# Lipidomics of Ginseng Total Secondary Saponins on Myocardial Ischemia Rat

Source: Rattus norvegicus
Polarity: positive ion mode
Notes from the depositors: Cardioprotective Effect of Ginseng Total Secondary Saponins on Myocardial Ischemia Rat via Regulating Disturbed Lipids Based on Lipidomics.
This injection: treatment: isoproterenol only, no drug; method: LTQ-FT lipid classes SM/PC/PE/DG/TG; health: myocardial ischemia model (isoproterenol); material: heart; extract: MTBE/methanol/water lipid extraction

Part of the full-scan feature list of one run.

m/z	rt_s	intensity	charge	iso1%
810.599	758	5.2e6	1	49
405.300	758	1.5e5	2	49
810.532	760	3.2e4	-	-
786.599	763	6.9e6	1	46
768.553	766	1.1e6	1	44
836.615	766	1.7e5	1	50
812.616	767	5.9e5	1	49
634.540	767	5.8e5	1	42
748.584	767	1.1e5	-	-
822.636	767	8.3e4	-	-
745.621	767	5.4e4	-	-
720.589	768	4.1e5	1	46
774.600	768	2.7e5	1	52
824.615	768	2.2e5	1	44
744.553	769	8.8e5	1	44
746.605	771	9.5e5	1	41
796.620	771	2.0e5	1	48
794.568	771	1.3e5	-	-
838.631	772	8.4e5	1	57
800.615	772	2.4e5	1	54
864.646	772	3.6e4	-	-
772.621	773	7.2e4	-	-
770.569	773	5.3e4	-	-
782.568	774	7.8e4	1	57
762.600	775	1.8e6	1	44
796.584	777	2.5e5	1	44
759.637	778	7.0e5	1	47
826.571	778	6.6e4	-	-
788.614	779	6.6e6	1	41
814.631	779	3.6e5	1	55
811.668	780	6.2e5	1	58
660.556	781	3.2e4	-	-
785.652	782	3.8e5	1	47
610.540	782	2.8e5	1	34
548.540	782	5.3e4	-	-
636.556	783	9.5e5	1	38
644.561	783	1.5e5	-	-
566.550	783	1.5e5	1	35
641.511	783	7.1e4	-	-
657.485	783	1.0e5	1	38
824.652	783	8.8e4	-	-
840.647	783	4.9e4	-	-
746.569	784	4.8e5	1	48
776.615	784	5.5e4	-	-
686.571	785	1.3e5	1	47
866.663	785	8.4e4	-	-
761.652	785	4.9e4	-	-
768.551	785	3.5e4	-	-
802.631	786	1.1e5	1	53
748.621	787	2.5e5	1	47
638.571	787	8.0e4	-	-
773.652	788	3.0e5	1	45
680.479	789	1.1e6	1	44
723.510	789	8.4e4	-	-
663.453	790	5.4e5	1	41
646.576	790	3.8e4	-	-
731.491	791	6.1e4	-	-
799.668	792	1.6e5	1	48
688.586	792	6.1e4	-	-
701.492	792	2.7e4	-	-
662.571	793	1.0e6	1	41
667.526	793	1.7e5	1	27
683.500	793	1.7e5	1	56
652.550	793	5.8e4	-	-
790.631	794	1.3e5	-	-
792.595	794	9.5e4	-	-
816.647	795	1.2e5	1	59
679.511	795	1.0e5	-	-
704.581	795	7.0e4	-	-
946.718	795	7.0e4	-	-
809.622	795	5.0e4	-	-
612.556	796	2.4e5	1	41
648.629	796	4.3e4	-	-
760.585	796	2.1e4	-	-
835.666	798	6.1e4	-	-
813.683	799	1.9e6	1	50
787.668	799	1.7e6	1	45
638.571	799	7.2e5	1	37
659.500	799	1.3e5	-	-
643.526	799	6.4e4	-	-
809.650	799	4.9e4	-	-
406.842	799	4.5e4	-	-
672.592	800	3.8e4	-	-
836.669	801	3.5e4	-	-
594.582	802	8.8e4	1	49
789.620	802	1.2e4	-	-
646.613	803	1.8e5	1	48
648.592	803	9.1e4	1	44
620.597	803	7.4e4	1	35
628.602	803	4.0e4	-	-
668.594	803	3.0e4	-	-
810.623	805	1.0e4	-	-
690.602	806	6.4e4	1	34
815.701	806	6.2e4	1	51
674.608	806	3.4e4	-	-
960.734	806	2.5e4	-	-
789.684	807	4.5e4	1	59
827.700	808	5.9e4	1	37
654.566	808	4.2e4	-	-
801.683	810	6.3e5	1	46
680.582	810	1.7e5	1	56
823.665	810	6.3e4	1	49
701.511	810	4.8e4	-	-
706.597	811	8.7e4	1	58
641.489	813	1.8e4	-	-
744.592	813	3.7e5	1	50
727.565	813	5.2e4	-	-
749.548	813	4.0e4	-	-
765.521	813	3.6e4	1	63
634.613	814	6.9e4	-	-
620.561	814	6.3e4	1	34
680.514	814	5.0e4	-	-
640.587	815	1.1e5	1	37
974.750	815	7.6e4	1	55
814.577	815	4.6e4	-	-
661.516	815	3.8e4	-	-
645.542	815	3.6e4	-	-
696.537	815	2.6e4	-	-
809.622	816	3.9e4	1	44
650.644	816	3.8e4	1	42
844.678	816	3.4e4	-	-
701.493	816	3.0e4	-	-
666.603	816	1.6e4	-	-
828.691	818	8.6e4	1	53
841.714	819	2.4e4	-	-
870.694	819	1.9e4	-	-
837.681	820	1.4e5	1	47
853.655	820	3.1e4	1	53
815.699	821	1.4e6	1	52
648.628	822	2.3e5	1	46
630.618	822	5.2e4	-	-
670.610	822	5.1e4	1	49
407.850	822	3.3e4	-	-
604.603	822	2.1e4	-	-
686.584	822	1.6e4	-	-
622.613	823	1.0e5	1	43
812.697	824	4.8e4	1	59
846.616	826	4.3e4	1	65
656.582	826	1.7e4	-	-
682.597	827	1.3e5	1	52
708.613	827	9.8e4	1	49
703.527	827	3.5e4	-	-
793.598	827	3.4e4	1	26
729.542	827	2.6e4	-	-
650.644	827	1.6e4	-	-
817.717	829	2.7e4	-	-
927.662	829	1.1e4	-	-
622.576	830	8.6e4	1	42
643.506	831	4.6e4	-	-
829.715	832	8.9e4	1	53
905.680	832	1.1e4	-	-
851.698	832	1.0e4	-	-
636.628	834	9.1e4	1	37
658.610	834	1.8e4	-	-
662.644	834	1.7e4	-	-
618.618	834	1.7e4	-	-
872.710	837	1.5e4	-	-
846.694	837	1.1e4	-	-
679.511	842	1.3e5	-	-
833.583	843	1.7e5	1	64
814.577	843	1.0e5	-	-
812.622	843	7.4e4	-	-
651.647	843	5.4e4	-	-
864.669	843	5.1e4	-	-
812.601	844	3.3e4	1	48
812.569	844	2.2e4	-	-
813.752	844	1.4e4	-	-
812.516	844	1.4e4	-	-
406.334	845	2.1e4	-	-
813.711	845	1.8e4	-	-
812.653	846	3.3e6	1	61
650.644	846	1.6e5	-	-
817.610	846	1.3e5	1	66
406.327	846	1.0e5	2	49
632.633	846	3.6e4	-	-
835.592	846	3.2e4	-	-
795.628	847	3.0e5	1	61
863.666	847	6.3e4	-	-
840.685	847	5.0e4	-	-
815.580	847	4.6e4	-	-
813.606	847	3.1e4	-	-
762.660	853	1.1e4	-	-
942.754	854	1.5e4	1	58
664.659	857	2.4e4	-	-
814.692	858	1.0e4	-	-
590.237	859	1.1e4	-	-
989.699	860	1.2e4	-	-
968.770	861	4.8e4	1	56
994.785	862	1.0e4	-	-
810.599	863	1.5e4	-	-
866.724	863	1.3e4	1	65
840.707	863	1.2e4	1	84
533.526	864	1.1e4	-	-
939.683	866	1.0e4	-	-
764.675	867	4.9e4	1	40
964.900	867	3.4e4	1	69
811.620	867	1.2e4	-	-
790.691	868	4.2e4	1	60
738.660	868	1.9e4	-	-
892.738	868	1.9e4	1	85
785.605	868	1.2e4	-	-
837.636	868	1.1e4	-	-
816.707	869	6.1e4	1	53
918.754	869	4.1e4	1	74
843.726	870	3.3e4	-	-
965.700	870	1.9e4	-	-
863.651	870	1.7e4	1	73
899.709	872	2.7e4	1	57
842.723	873	6.6e4	-	-
889.667	873	2.3e4	1	46
873.694	873	1.6e4	-	-
703.500	873	1.2e4	-	-
894.754	874	2.5e5	1	59
868.738	874	1.3e5	1	58
944.769	874	9.1e4	1	66
915.684	874	3.8e4	1	68
717.467	874	1.9e4	-	-
847.678	875	1.0e4	-	-
966.703	876	1.0e4	-	-
701.493	878	1.2e5	1	37
971.789	878	2.4e4	-	-
996.801	878	1.9e4	1	73
403.233	878	1.4e4	-	-
970.785	882	3.5e4	-	-
863.691	882	3.2e4	1	69
856.739	882	1.3e4	-	-
880.717	883	5.6e5	1	65
901.646	883	5.9e4	1	63
885.672	883	3.9e4	1	66
908.749	883	2.6e4	-	-
931.728	883	2.3e4	-	-
881.683	883	1.4e4	-	-
794.602	883	1.0e4	-	-
590.237	886	1.5e4	-	-
815.581	889	3.6e4	-	-
926.728	889	2.5e4	-	-
810.625	889	1.6e4	-	-
681.518	889	1.1e4	-	-
941.699	890	4.1e4	1	83
766.691	891	3.7e4	-	-
920.770	892	3.3e5	1	67
818.723	892	2.8e5	1	47
946.785	892	1.5e5	1	67
792.707	892	1.2e5	1	70
793.599	892	5.0e4	-	-
849.694	892	3.0e4	-	-
973.804	892	2.6e4	-	-
925.725	892	2.5e4	-	-
813.635	892	1.7e4	-	-
844.738	894	4.5e5	1	57
865.667	894	4.6e4	-	-
793.599	895	6.7e4	-	-
892.686	895	4.3e4	-	-
896.815	895	1.6e4	-	-
948.792	896	4.3e4	-	-
875.709	897	4.3e4	1	72
905.678	897	2.5e4	-	-
896.769	898	1.5e6	1	67
870.754	898	9.3e5	1	56
679.511	898	1.7e5	1	36
917.699	898	8.8e4	1	81
901.724	898	6.9e4	1	70
891.683	898	6.6e4	-	-
809.622	898	6.6e4	1	47
696.537	898	3.1e4	-	-
448.384	898	3.0e4	-	-
948.801	905	1.4e5	-	-
969.730	905	2.5e4	-	-
950.807	907	2.5e4	-	-
972.802	908	5.2e4	1	80
806.723	908	2.3e4	-	-
858.754	909	1.1e5	1	51
884.769	909	8.3e4	1	48
832.739	909	3.9e4	-	-
833.741	909	3.3e4	-	-
905.681	909	1.6e4	-	-
899.779	910	3.0e4	-	-
902.728	911	3.5e4	1	34
919.705	912	2.0e4	-	-
922.785	913	4.8e5	1	66
943.715	913	6.1e4	1	78
927.741	914	3.5e4	1	60
975.820	915	2.3e4	-	-
1000.832	915	1.7e4	-	-
815.581	916	1.4e4	-	-
949.805	918	9.1e4	-	-
851.708	918	3.3e4	-	-
820.738	920	5.7e5	-	-
822.745	920	8.4e4	-	-
846.754	922	1.5e6	1	56
821.742	922	3.2e5	-	-
794.723	922	1.1e5	-	-
877.725	922	9.6e4	1	51
894.702	922	8.3e4	-	-
872.769	924	2.9e6	1	62
898.785	925	2.7e6	1	61
893.698	925	9.3e4	-	-
436.385	925	7.9e4	-	-
449.392	925	6.2e4	-	-
903.740	926	7.3e4	-	-
898.832	928	4.2e4	-	-
792.595	929	1.6e5	-	-
919.715	929	7.8e4	1	74
950.816	935	1.7e5	1	64
860.769	939	2.1e5	1	57
834.754	939	9.7e4	1	67
881.699	939	2.8e4	1	68
808.738	939	2.7e4	-	-
886.785	940	1.5e5	1	60
976.833	940	3.0e4	-	-
912.801	940	2.9e4	-	-
924.801	942	4.4e5	1	62
945.730	943	5.4e4	1	55
929.756	943	4.3e4	1	56
977.835	943	2.3e4	-	-
925.764	943	1.2e4	-	-
679.511	949	1.6e5	1	41
814.577	949	6.2e4	1	44
696.536	949	3.5e4	-	-
701.493	949	3.3e4	-	-
793.599	950	5.3e4	1	36
853.725	951	7.5e4	-	-
869.700	951	6.1e4	1	63
424.385	954	5.3e4	-	-
848.769	955	2.7e6	1	59
822.754	955	5.0e5	1	45
880.744	955	6.8e4	-	-
874.749	956	1.3e5	-	-
874.785	958	4.0e6	1	62
900.800	958	3.0e6	-	-
902.807	958	5.4e5	1	31
437.393	958	1.1e5	-	-
879.740	958	8.8e4	-	-
450.400	958	7.1e4	-	-
875.752	959	7.4e4	-	-
900.878	959	4.3e4	-	-
874.828	959	3.9e4	-	-
900.742	960	2.9e4	-	-
901.804	961	1.8e6	-	-
437.894	961	6.9e4	-	-
895.714	963	9.3e4	-	-
905.757	963	7.9e4	-	-
921.731	963	7.3e4	-	-
928.823	966	5.7e4	-	-
948.750	968	2.3e4	-	-
952.832	969	1.7e5	1	55
792.595	969	1.4e5	-	-
809.622	969	5.8e4	1	47
898.785	969	2.2e4	-	-
978.850	969	2.1e4	-	-
927.660	972	1.5e4	-	-
862.785	973	3.1e5	1	53
888.801	973	2.5e5	1	66
679.511	973	2.1e5	1	37
836.770	973	1.2e5	1	59
793.599	973	5.6e4	-	-
810.754	973	3.2e4	1	83
883.715	973	2.9e4	1	70
867.740	973	2.1e4	-	-
915.820	974	4.2e4	-	-
909.730	974	3.1e4	1	62
932.775	974	1.8e4	-	-
926.774	974	1.1e4	-	-
893.756	976	2.3e4	-	-
926.816	978	2.7e5	1	68
914.817	978	6.4e4	-	-
947.746	978	3.4e4	-	-
857.698	978	1.0e4	-	-
931.771	979	2.4e4	-	-
717.467	979	1.5e4	-	-
905.678	979	1.4e4	-	-
899.788	979	1.1e4	-	-
701.493	981	5.8e4	1	42
910.822	981	2.2e4	-	-
923.746	990	5.9e4	-	-
824.770	991	5.2e5	1	58
881.756	991	1.3e5	-	-
897.730	991	1.1e5	1	67
855.741	991	6.8e4	-	-
425.392	991	6.1e4	-	-
871.714	991	5.5e4	-	-
876.800	992	4.5e6	1	59
850.785	992	2.5e6	1	58
928.832	992	2.2e5	1	48
438.400	992	1.1e5	-	-
451.408	992	7.7e4	-	-
905.825	993	1.2e5	-	-
438.902	996	5.4e4	-	-
876.861	996	3.4e4	-	-
902.816	997	3.3e6	1	63
876.764	997	1.5e5	1	54
826.777	997	1.1e5	-	-
923.745	997	9.1e4	-	-
793.600	998	5.0e4	-	-
907.772	998	7.9e4	-	-
875.789	1003	2.9e4	-	-
679.511	1006	1.6e5	-	-
954.848	1006	5.2e4	1	77
860.805	1006	4.2e4	-	-
696.537	1006	2.8e4	-	-
